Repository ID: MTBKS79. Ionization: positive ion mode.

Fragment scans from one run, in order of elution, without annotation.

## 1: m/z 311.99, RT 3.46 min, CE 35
284.01:999 245.99:655 269.96:601 248.00:323 203.99:214 246.99:125 205.96:115 283.11:99 210.06:69 177.09:60 211.13:56 249.16:49 209.08:44 182.05:26

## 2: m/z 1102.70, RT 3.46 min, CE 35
666.24:999 665.25:976 1084.71:441 648.38:307 647.23:277 1044.52:264 485.31:254 486.29:176 1083.55:138 971.58:131 607.10:124 893.48:123 892.37:98 487.24:97

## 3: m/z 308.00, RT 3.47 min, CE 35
279.98:999 244.07:893 265.97:553 201.99:265 245.04:127 174.92:95 209.16:87 208.11:75 238.04:45 180.14:38 216.15:22 223.06:20 106.19:10

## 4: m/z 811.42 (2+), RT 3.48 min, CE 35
736.68:999 680.27:534 737.48:319 1165.55:160 788.26:155 666.14:154 722.71:138 1164.49:106 1066.48:85 788.93:76 723.59:70 1065.50:64 1222.59:64 793.36:59

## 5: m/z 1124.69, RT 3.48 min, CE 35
1066.63:999 1106.71:226 1065.69:220 995.67:78 1105.93:49 1038.65:46 1096.64:46 1067.62:23 1062.73:20 864.62:15 899.66:14 863.39:13 994.58:12

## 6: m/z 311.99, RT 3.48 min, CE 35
284.05:999 246.01:652 269.98:580 248.02:362 203.99:228 206.09:133 247.07:118 283.23:117 176.92:74 211.05:61 210.13:43 209.08:42 249.08:40 241.92:38

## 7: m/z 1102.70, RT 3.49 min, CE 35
666.39:999 665.30:933 1044.28:389 1084.77:374 648.35:308 647.29:271 486.37:248 1084.11:210 485.33:156 893.45:114 608.27:108 892.49:104 339.21:88 487.23:77

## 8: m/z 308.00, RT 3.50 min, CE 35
279.99:999 244.05:817 266.04:478 201.99:271 245.13:105 209.10:94 175.08:85 208.12:54 180.17:33 238.05:25 223.01:21 216.22:14

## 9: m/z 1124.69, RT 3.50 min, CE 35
1066.61:999 1065.57:711 1106.62:266 1105.66:138 995.67:62 994.62:52 1038.67:44 1096.75:35 1095.65:26 1037.66:24 898.56:22 1067.57:22 1062.74:18 863.46:16

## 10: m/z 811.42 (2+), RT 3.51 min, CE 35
736.59:999 680.10:494 788.15:182 1164.54:168 737.44:151 666.10:137 722.65:107 1165.58:102 1065.44:78 793.20:72 681.04:67 1221.59:65 1222.55:50 801.68:50

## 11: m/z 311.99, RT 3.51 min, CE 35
283.92:999 246.05:583 270.00:521 248.05:284 204.01:172 247.08:111 205.93:87 211.15:60 177.09:59 209.23:49 210.16:45 249.11:37 208.21:32 242.15:31

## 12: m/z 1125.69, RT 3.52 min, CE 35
1067.59:999 1066.59:979 1107.63:310 1106.66:205 996.52:70 995.58:60 1097.63:38 1039.62:34 1038.60:27 1096.60:27 864.54:22 1068.61:18 899.50:16 1063.87:15

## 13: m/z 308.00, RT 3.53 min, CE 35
280.07:999 244.05:937 265.95:552 201.99:282 245.08:130 175.04:99 208.14:87 209.09:83 180.08:37 237.95:31 222.95:19 216.15:19 239.99:12

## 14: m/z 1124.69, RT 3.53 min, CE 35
1066.64:999 1065.76:380 1106.70:197 1106.06:116 995.64:81 1038.72:44 1096.68:33 994.73:31 1067.58:23 864.42:22 1062.64:14 1095.79:12 863.49:12

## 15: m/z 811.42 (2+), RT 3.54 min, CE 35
736.77:999 737.52:400 680.63:368 788.43:231 680.00:226 1165.53:197 666.20:165 722.76:112 1222.65:96 1164.50:81 1066.46:80 793.33:78 794.01:73 1166.60:62

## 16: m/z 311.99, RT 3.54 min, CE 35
284.04:999 246.06:586 269.94:538 248.06:299 203.97:211 247.06:153 283.19:144 206.10:98 211.08:64 176.98:62 269.08:51 210.10:46 249.17:38 245.02:38

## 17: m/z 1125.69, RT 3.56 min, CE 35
1066.68:999 1067.64:991 1107.72:282 1066.08:275 1106.63:250 995.59:97 996.59:56 1039.68:45 1096.61:40 1097.67:38 1038.69:37 864.55:25 899.52:24 1062.70:21

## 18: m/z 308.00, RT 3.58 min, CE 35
280.05:999 244.07:771 266.02:477 202.01:226 245.08:111 175.01:99 209.19:86 208.09:66 180.17:30 216.21:25 222.97:24 238.00:13 106.10:11

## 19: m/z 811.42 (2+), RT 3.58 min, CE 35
736.59:999 680.08:535 788.14:175 1164.56:172 737.45:153 722.68:144 1165.61:106 666.50:100 680.97:76 793.19:68 1221.53:67 665.83:62 794.00:54 1065.49:53

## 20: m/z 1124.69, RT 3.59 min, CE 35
1066.61:999 1065.66:573 1106.64:261 1105.62:127 995.58:68 1096.70:47 1038.60:47 994.65:46 863.51:25 1095.61:24 949.67:18 864.53:17 1067.73:17 1037.55:15

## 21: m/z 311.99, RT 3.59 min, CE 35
284.05:999 246.01:717 269.95:556 248.04:329 204.08:215 247.06:187 283.23:167 206.00:95 210.13:70 177.12:68 211.12:66 249.14:59 269.10:51 241.98:38

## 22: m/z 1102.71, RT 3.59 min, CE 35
665.28:999 666.23:833 1084.52:453 647.21:315 485.21:263 1044.42:262 648.33:261 1083.60:175 486.27:163 892.34:130 607.26:100 339.26:77 971.53:72 1043.19:68

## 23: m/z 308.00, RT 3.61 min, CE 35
280.03:999 244.01:813 265.99:504 201.95:239 245.05:121 175.05:91 209.15:90 208.07:52 180.12:42 237.93:25 222.90:22 216.11:22 106.20:14

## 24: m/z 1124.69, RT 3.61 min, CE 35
1066.64:999 1065.67:790 1106.59:238 1105.63:185 995.62:81 994.59:57 1038.64:42 1096.71:36 1037.70:29 1095.68:26 863.43:22 898.53:19 1067.54:17 899.64:15

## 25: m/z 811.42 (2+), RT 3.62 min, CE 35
736.68:999 680.50:530 737.46:231 788.51:196 722.81:176 1165.52:152 679.82:150 1164.53:118 666.58:98 787.85:88 1222.55:75 1065.46:71 1066.50:57 727.75:53

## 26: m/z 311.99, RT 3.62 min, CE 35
283.95:999 269.86:508 246.05:471 248.04:277 204.03:144 247.03:103 206.11:70 210.14:53 177.16:51 245.28:46 211.12:44 249.15:38 209.18:38 208.18:22

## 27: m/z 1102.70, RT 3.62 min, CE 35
665.30:999 666.31:601 1084.66:270 647.23:245 485.34:223 1083.61:192 648.20:182 486.23:142 1044.49:125 1043.37:119 892.34:101 608.22:73 607.22:70 971.42:66

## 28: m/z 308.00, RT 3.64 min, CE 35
280.10:999 244.06:836 265.97:489 202.08:258 245.12:131 175.08:87 209.05:87 208.05:84 223.06:30 180.13:29 216.13:27 238.05:24 195.03:12

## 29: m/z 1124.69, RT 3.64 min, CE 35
1066.68:999 1065.77:877 1106.65:283 1105.71:198 995.68:71 994.56:52 1067.58:35 1096.56:32 1038.63:29 1037.56:29 863.59:26 1095.60:24 864.57:22 899.61:19

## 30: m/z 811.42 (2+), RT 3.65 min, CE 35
736.62:999 680.11:484 737.44:199 788.14:164 1164.53:157 666.08:137 1165.56:105 680.96:81 793.61:77 723.07:74 1065.43:74 722.44:64 1221.57:53 1066.51:52

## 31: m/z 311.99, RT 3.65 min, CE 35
283.92:999 269.87:604 246.00:603 248.01:305 204.05:171 247.04:106 205.99:97 210.14:71 211.17:62 177.10:45 249.10:42 179.06:31 226.91:29 209.03:23

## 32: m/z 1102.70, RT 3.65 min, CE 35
665.30:999 666.35:612 647.27:336 1084.53:299 1044.50:192 1083.62:186 485.29:179 486.20:178 648.40:152 1043.35:134 892.53:92 339.24:83 607.28:80 891.49:66

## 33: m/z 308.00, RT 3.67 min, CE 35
280.00:999 244.05:807 265.90:479 202.01:273 245.10:125 209.14:96 208.08:88 175.12:79 180.20:24 223.03:22 238.05:22 216.11:21 174.46:12

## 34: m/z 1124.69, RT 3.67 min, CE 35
1066.65:999 1065.69:890 1106.63:240 1105.62:194 995.59:65 994.57:63 1096.63:42 1038.65:36 1095.68:32 1037.63:28 863.48:21 864.48:20 898.49:15 1062.76:15

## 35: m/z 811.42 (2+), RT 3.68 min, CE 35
736.74:999 680.20:464 737.49:345 788.40:301 1165.53:182 680.89:163 666.14:142 722.97:130 1164.55:125 727.96:97 793.50:97 1066.48:86 1166.54:72 1222.57:61

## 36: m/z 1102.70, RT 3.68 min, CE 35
665.19:999 666.26:622 1084.62:376 647.33:312 485.33:251 1083.54:205 486.29:176 648.32:165 892.33:158 1043.36:140 1044.40:131 607.26:107 971.57:72 339.13:69

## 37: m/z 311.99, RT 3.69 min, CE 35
284.02:999 246.01:551 269.93:494 248.04:287 204.01:200 247.06:127 206.07:99 283.06:76 211.08:62 177.06:55 249.17:49 210.09:46 242.10:33 268.99:33

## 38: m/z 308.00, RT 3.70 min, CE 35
280.01:999 244.10:886 266.04:551 202.06:288 245.12:125 175.02:87 208.08:83 209.12:83 238.00:33 180.15:32 216.09:27 223.11:21

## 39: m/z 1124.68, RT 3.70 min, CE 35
1066.61:999 1065.63:363 1106.69:235 1105.79:100 995.66:79 994.62:48 1096.72:42 1038.67:28 1062.80:20 899.51:18 1067.33:17 864.56:17 1037.73:15 949.62:12

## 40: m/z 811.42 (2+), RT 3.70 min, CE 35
736.58:999 680.10:490 737.44:177 1164.53:153 788.58:139 722.65:127 1165.57:115 787.89:100 666.48:92 793.26:77 1065.47:73 1221.54:63 680.86:60 665.85:59

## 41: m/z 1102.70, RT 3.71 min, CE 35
665.26:999 666.37:563 1084.49:344 647.29:274 485.32:185 486.24:182 1044.39:181 1083.53:134 648.35:121 892.45:106 607.20:99 1043.41:91 339.12:73 891.34:52

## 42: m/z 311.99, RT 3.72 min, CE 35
284.04:999 246.03:564 269.91:528 248.14:304 203.93:193 247.10:125 206.08:113 283.29:111 177.05:73 211.08:64 210.15:57 249.08:44 242.08:31 179.05:31

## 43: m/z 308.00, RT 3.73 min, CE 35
279.99:999 244.06:925 266.01:514 202.10:246 209.09:114 245.16:101 175.03:72 208.02:67 180.15:37 215.99:27 238.00:25 223.00:17 106.13:10

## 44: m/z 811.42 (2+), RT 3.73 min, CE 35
736.60:999 680.10:461 1164.56:163 737.43:139 722.64:119 788.53:116 666.11:113 787.83:96 1165.57:94 680.97:73 793.18:70 1065.46:67 1221.61:67 727.68:53

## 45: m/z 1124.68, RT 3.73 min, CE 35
1066.62:999 1065.63:693 1106.61:270 1105.64:156 995.61:72 994.57:57 1096.68:42 1038.77:31 863.37:23 864.56:21 1095.62:21 1037.84:20 1062.70:19 898.64:18

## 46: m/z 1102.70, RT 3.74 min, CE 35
665.23:999 666.37:659 1084.57:289 647.28:209 648.39:207 485.32:196 486.28:190 1044.48:189 1043.46:136 892.41:118 1083.61:115 607.30:83 608.36:74 504.24:62

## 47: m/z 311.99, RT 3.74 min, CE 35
284.09:999 246.03:615 269.93:564 248.01:349 203.96:190 247.10:117 206.06:88 283.17:78 242.05:56 177.05:56 249.04:49 211.06:49 209.06:45 210.09:33

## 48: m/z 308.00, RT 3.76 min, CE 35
279.98:999 244.03:844 265.93:512 201.97:295 245.10:117 175.06:84 209.14:81 208.08:67 180.19:32 237.92:29 216.11:23 223.05:18 240.02:10

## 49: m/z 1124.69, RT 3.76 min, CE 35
1066.63:999 1065.66:507 1106.64:240 1105.64:107 995.70:62 1096.62:53 1038.65:47 994.54:46 1067.63:35 1037.67:29 864.56:25 898.79:17 863.46:17 882.26:12

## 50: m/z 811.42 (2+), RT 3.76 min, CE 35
736.76:999 680.37:606 737.45:351 788.30:173 723.02:166 1165.51:165 666.28:120 1222.55:91 1164.51:90 793.63:86 728.17:74 789.17:74 1166.53:62 1065.52:54

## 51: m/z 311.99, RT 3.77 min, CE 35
283.97:999 246.07:667 269.90:612 248.05:277 203.99:179 247.10:141 283.16:126 206.10:90 176.94:61 211.10:54 210.02:47 245.12:35 249.12:30 205.14:29

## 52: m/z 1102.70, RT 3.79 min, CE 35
665.24:999 666.30:408 647.31:260 485.33:233 1084.68:223 1083.73:197 648.39:147 486.35:140 1044.48:106 892.36:101 607.25:97 1043.48:86 339.19:63 891.32:55

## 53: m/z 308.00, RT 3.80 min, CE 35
280.00:999 244.00:793 265.86:495 202.08:245 245.06:122 208.09:100 209.13:98 174.95:98 238.02:25 216.04:24 180.12:23 223.03:15 240.05:11

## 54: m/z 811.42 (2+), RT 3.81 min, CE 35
736.63:999 680.45:329 737.47:206 679.74:205 788.60:150 1164.57:148 722.65:123 666.09:116 1165.56:102 787.88:77 793.25:60 1066.52:59 1065.46:59 1221.51:52

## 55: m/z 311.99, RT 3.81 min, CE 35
284.02:999 246.00:636 269.88:627 248.05:291 203.97:217 247.04:166 283.29:110 206.03:106 211.13:81 210.06:55 176.95:50 182.11:43 249.08:41 209.17:37

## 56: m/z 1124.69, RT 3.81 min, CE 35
1066.61:999 1065.66:488 1106.67:232 1105.74:132 995.56:68 1038.76:36 994.49:33 1096.66:32 1037.71:21 1095.59:19 1067.65:18 1062.71:15 864.52:15 898.49:13

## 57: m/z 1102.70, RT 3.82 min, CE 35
665.26:999 666.30:598 1084.57:365 647.29:311 485.27:235 648.38:190 486.29:177 1083.62:155 1044.29:137 1043.35:124 892.43:108 607.28:99 339.17:58 891.47:55

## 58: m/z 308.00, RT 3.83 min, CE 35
280.03:999 244.06:845 265.93:529 202.13:290 245.07:110 209.05:79 174.94:74 208.09:67 180.16:44 238.06:22 222.99:19 216.08:15 240.10:10

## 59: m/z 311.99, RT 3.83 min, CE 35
284.02:999 246.06:617 269.91:551 248.01:320 204.08:188 247.09:171 283.17:120 205.99:101 176.97:83 211.21:71 210.18:45 209.35:42 249.14:40 242.06:33

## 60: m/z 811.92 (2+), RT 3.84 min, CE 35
736.73:999 737.39:955 680.97:596 680.26:525 788.71:319 1165.67:241 738.07:221 666.66:221 723.57:210 1166.62:176 794.50:126 802.14:124 793.70:121 1164.51:113

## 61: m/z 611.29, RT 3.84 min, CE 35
449.24:999 398.30:846 450.19:474 448.26:405 397.27:388 399.26:341 578.30:250 579.33:171 195.18:155 369.22:119 437.34:109 436.26:89 366.30:76 593.37:68

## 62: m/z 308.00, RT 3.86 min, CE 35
280.01:999 244.08:892 265.95:529 202.08:289 245.08:142 208.07:92 175.03:87 209.11:69 180.23:30 237.93:26 223.08:24 216.11:16

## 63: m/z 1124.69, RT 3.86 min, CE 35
1066.60:999 1065.64:525 1106.67:255 1105.60:122 995.54:72 994.52:42 1096.62:38 1038.63:33 1095.67:25 1067.66:25 864.39:19 899.56:17 1037.54:16 898.59:16

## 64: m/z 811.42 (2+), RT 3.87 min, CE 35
736.74:999 680.34:593 737.49:308 788.57:211 1165.54:189 722.80:131 666.06:130 1164.52:107 1222.57:85 1166.65:85 794.13:72 723.47:64 793.31:64 681.40:61

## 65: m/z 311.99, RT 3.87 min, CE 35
284.00:999 246.04:595 270.05:560 248.07:292 203.96:206 247.09:155 283.12:119 205.96:108 211.07:69 269.13:54 210.13:51 177.09:49 249.15:43 178.96:34

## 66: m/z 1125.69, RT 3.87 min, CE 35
1066.88:999 1067.71:879 1107.73:273 1106.63:212 1066.15:211 995.64:76 996.68:53 1039.73:42 1097.64:36 1096.59:29 1038.68:29 864.55:26 1063.74:22 865.52:17

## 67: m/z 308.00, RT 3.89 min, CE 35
280.01:999 244.06:883 265.91:541 201.99:251 245.05:119 209.16:85 175.02:76 208.11:74 238.08:34 180.12:34 222.95:28 216.11:20

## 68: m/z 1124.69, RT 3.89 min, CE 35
1066.61:999 1065.62:642 1106.60:240 1105.64:142 995.59:67 994.54:57 1096.72:34 1038.59:33 1095.53:22 1067.59:22 1037.60:20 864.55:20 863.50:16 1062.74:14

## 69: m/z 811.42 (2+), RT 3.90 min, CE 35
736.58:999 680.49:288 679.81:282 737.45:162 1164.57:162 788.56:130 722.62:127 666.06:124 787.80:89 1165.57:85 1065.45:73 793.12:71 1221.63:63 801.66:58

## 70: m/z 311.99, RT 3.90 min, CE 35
284.00:999 246.00:648 269.86:595 248.17:322 203.99:182 247.10:162 283.01:119 206.11:87 211.14:69 176.98:67 210.05:49 249.12:41 209.05:36 242.03:34

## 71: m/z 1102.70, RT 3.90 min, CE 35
665.24:999 666.25:559 1084.61:340 647.23:282 485.26:225 648.26:203 486.30:198 1083.55:136 1044.58:128 892.39:124 1043.69:98 607.32:90 339.17:74 971.53:63

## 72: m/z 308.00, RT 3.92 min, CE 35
279.99:999 244.04:836 265.97:575 202.06:294 245.05:110 175.01:94 209.15:84 208.25:79 237.96:34 180.06:32 240.04:16 223.03:16 216.06:14

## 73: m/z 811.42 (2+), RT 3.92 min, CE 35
736.65:999 680.55:301 679.91:264 737.51:161 788.14:155 1165.51:142 1164.53:130 722.69:118 666.19:112 793.57:88 1221.58:64 1065.47:60 788.89:51 1222.56:48

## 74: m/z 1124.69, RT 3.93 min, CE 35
1066.61:999 1065.58:360 1106.66:261 1105.80:76 995.57:71 1038.79:36 1096.71:35 994.51:30 864.54:21 1037.86:17 1062.71:17 899.61:16 1067.67:15 863.45:15

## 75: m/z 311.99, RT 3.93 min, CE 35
283.93:999 245.98:565 270.00:444 248.03:278 204.03:149 247.05:119 205.90:94 177.04:64 210.03:58 211.09:54 269.23:45 249.09:42 242.04:26 179.06:26

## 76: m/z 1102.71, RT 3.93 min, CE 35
665.23:999 666.37:518 647.29:273 1084.66:264 485.29:241 1083.57:185 1044.50:182 648.40:175 486.25:151 892.35:129 1043.37:118 607.21:98 970.47:57 339.21:55

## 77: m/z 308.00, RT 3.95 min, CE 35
280.02:999 244.02:885 265.89:553 202.04:267 245.13:118 174.95:96 208.14:65 209.12:64 223.03:27 238.06:27 180.17:21 215.97:20

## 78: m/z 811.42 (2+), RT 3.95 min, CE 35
736.86:999 680.22:443 788.27:155 680.96:142 1165.51:134 666.23:111 793.66:101 722.69:89 1066.51:84 1164.56:73 1222.64:61 728.15:59 789.14:52 1221.76:48

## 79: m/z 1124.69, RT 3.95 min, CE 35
1066.64:999 1065.69:919 1106.64:233 1105.65:200 994.61:76 995.67:68 1096.57:44 1038.59:38 1037.65:31 1095.56:23 863.65:19 864.66:18 1061.64:17 898.62:16

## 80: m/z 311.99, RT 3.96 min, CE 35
284.07:999 246.07:627 269.98:534 248.04:331 203.97:200 247.04:157 283.17:133 206.05:100 211.10:65 210.14:63 177.10:62 269.17:49 249.06:42 209.21:42

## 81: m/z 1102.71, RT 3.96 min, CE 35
666.37:999 665.22:926 1084.60:493 647.30:341 648.35:339 1044.36:278 486.29:256 485.28:221 971.33:123 892.36:99 608.36:90 1083.57:76 504.35:76 607.26:71

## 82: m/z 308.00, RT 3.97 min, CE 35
280.06:999 244.08:819 265.93:524 201.98:286 245.04:106 209.11:98 175.03:81 208.04:76 180.07:31 238.04:24 216.02:22 239.94:13 223.05:13 194.96:11

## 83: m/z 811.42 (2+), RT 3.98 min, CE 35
736.70:999 680.14:469 788.20:175 737.55:166 1164.52:112 1165.56:108 666.45:94 722.96:94 680.93:84 793.65:84 1065.49:66 1222.64:56 1221.60:55 1066.47:54

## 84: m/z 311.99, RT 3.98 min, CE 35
284.02:999 246.05:641 269.93:548 248.05:330 283.18:260 204.00:208 247.05:200 206.08:84 269.22:84 177.08:66 211.12:66 210.10:56 245.08:50 249.14:49

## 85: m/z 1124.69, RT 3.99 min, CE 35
1066.57:999 1065.63:698 1106.62:261 1105.62:151 995.61:78 994.54:56 1096.62:29 864.53:27 1095.65:27 1038.73:26 1037.75:21 1067.56:19 1062.76:17 881.83:13

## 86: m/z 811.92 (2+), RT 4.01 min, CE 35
736.81:999 737.47:520 680.19:418 680.99:243 1165.55:193 666.40:169 789.04:162 788.28:140 722.77:115 793.71:93 723.59:91 1164.55:87 1166.57:76 1066.45:74

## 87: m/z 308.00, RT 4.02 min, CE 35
280.00:999 244.04:859 265.99:485 202.06:267 245.16:135 174.98:91 209.19:82 208.07:78 180.19:37 216.08:20 223.03:18 238.00:17

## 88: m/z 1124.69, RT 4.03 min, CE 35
1066.65:999 1065.69:603 1106.64:251 1105.61:140 995.54:70 994.56:45 1038.58:32 1096.73:31 1067.65:26 1095.60:21 864.51:20 899.60:19 1037.58:16 898.57:16

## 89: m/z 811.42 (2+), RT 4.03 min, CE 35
736.65:999 680.12:490 737.46:253 788.23:166 1165.59:165 680.91:163 1164.49:135 722.72:116 666.52:84 1222.55:77 1065.43:76 794.07:75 793.19:69 1066.53:68

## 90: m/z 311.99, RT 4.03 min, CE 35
284.00:999 246.10:628 269.98:481 248.06:322 283.00:208 247.10:178 204.02:168 206.08:106 211.12:69 210.12:66 269.11:61 177.06:61 245.10:55 209.10:42

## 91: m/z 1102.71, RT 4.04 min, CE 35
665.25:999 666.25:887 1084.74:487 647.27:326 1044.41:297 648.27:271 486.26:250 485.28:185 1083.73:164 892.45:134 893.43:109 608.19:95 989.53:74 971.37:73
